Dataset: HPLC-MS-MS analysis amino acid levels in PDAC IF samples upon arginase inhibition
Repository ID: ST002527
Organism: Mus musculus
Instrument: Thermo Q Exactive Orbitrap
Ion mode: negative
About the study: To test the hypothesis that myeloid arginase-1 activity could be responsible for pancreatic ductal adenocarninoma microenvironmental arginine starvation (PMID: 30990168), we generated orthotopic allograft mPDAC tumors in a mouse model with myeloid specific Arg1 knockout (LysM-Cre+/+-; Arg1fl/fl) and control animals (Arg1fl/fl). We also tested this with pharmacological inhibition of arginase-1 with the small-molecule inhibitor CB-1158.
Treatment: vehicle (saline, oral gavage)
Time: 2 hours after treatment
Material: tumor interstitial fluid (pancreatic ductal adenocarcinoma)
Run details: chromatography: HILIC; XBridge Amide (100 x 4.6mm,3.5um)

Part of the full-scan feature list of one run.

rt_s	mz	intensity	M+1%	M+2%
376	361.115	5.8e4	-	-
376	339.067	5.4e4	-	-
376	255.114	4.9e4	-	-
376	184.062	4.1e4	-	-
376	171.028	2.7e4	-	-
378	163.040	4.3e5	9	-
378	112.986	2.0e5	-	-
378	337.070	1.6e5	-	-
378	331.079	6.4e4	-	-
378	156.985	5.9e4	-	-
378	126.056	3.9e4	-	-
378	187.002	3.0e4	-	-
378	129.031	2.9e4	-	-
378	157.044	2.7e4	-	-
378	141.056	2.6e4	-	-
378	218.999	2.6e4	-	-
379	219.015	1.1e5	-	-
379	89.022	9.6e4	-	-
379	225.029	8.9e4	-	-
379	169.027	8.2e4	-	-
379	152.012	8.1e4	-	-
379	117.051	5.3e4	-	-
379	138.094	5.3e4	-	-
379	121.066	3.5e4	-	-
381	83.025	7.2e5	-	-
381	173.005	4.5e5	-	-
381	197.032	4.3e5	9	-
381	208.002	3.3e5	11	30
381	103.004	3.2e5	-	-
381	135.971	3.0e5	-	-
381	72.993	2.7e5	-	-
381	165.056	2.6e5	-	-
381	407.281	2.3e5	30	-
381	277.020	2.3e5	-	-
381	315.084	2.1e5	-	-
381	378.242	1.7e5	-	-
381	175.001	1.6e5	-	-
381	250.982	1.5e5	-	-
381	184.098	1.4e5	-	-
381	208.994	1.1e5	-	-
381	255.091	8.3e4	-	-
381	323.045	7.9e4	-	-
381	196.995	7.7e4	-	-
381	380.258	7.5e4	-	-
381	174.041	6.6e4	-	-
381	252.978	6.3e4	-	-
381	180.034	5.6e4	-	-
381	208.975	5.1e4	-	-
381	213.017	4.9e4	-	-
381	241.012	4.7e4	-	-
381	227.033	4.5e4	-	-
381	253.145	4.5e4	-	-
381	352.946	4.2e4	-	-
381	151.024	3.6e4	-	-
381	257.240	3.2e4	-	-
381	174.004	2.3e4	-	-
382	122.976	4.7e5	-	-
382	208.935	4.0e5	-	-
382	172.958	3.3e5	-	-
382	154.045	3.1e5	-	-
382	71.050	2.2e5	-	-
382	99.045	1.5e5	-	-
382	232.925	9.7e4	-	-
382	117.997	9.0e4	-	-
382	305.088	8.5e4	-	-
382	191.115	8.3e4	-	-
382	346.115	8.3e4	-	-
382	220.065	8.1e4	-	-
382	161.082	7.4e4	-	-
382	336.971	5.3e4	-	-
382	453.286	3.8e4	-	-
384	90.019	5.7e5	-	-
384	293.055	3.7e5	-	-
384	261.134	2.5e5	-	-
384	225.044	2.1e5	-	-
384	174.023	2.0e5	-	-
384	210.932	1.5e5	-	-
384	295.052	1.4e5	-	-
384	159.066	1.4e5	-	-
384	143.072	1.1e5	-	-
384	309.171	8.9e4	-	-
384	377.114	8.4e4	-	-
384	286.912	7.1e4	-	-
384	260.041	6.9e4	-	-
384	130.033	6.7e4	-	-
384	232.979	6.0e4	-	-
384	208.872	5.5e4	-	-
384	142.992	5.4e4	-	-
384	308.099	5.3e4	-	-
384	209.934	5.2e4	-	-
384	154.948	4.7e4	-	-
384	320.997	4.2e4	-	-
384	303.021	4.2e4	-	-
384	180.088	3.9e4	-	-
384	110.036	3.5e4	-	-
385	71.014	6.5e5	-	-
385	125.025	3.7e5	-	-
385	352.068	3.0e5	13	-
385	309.083	2.6e5	17	-
385	345.094	2.2e5	-	-
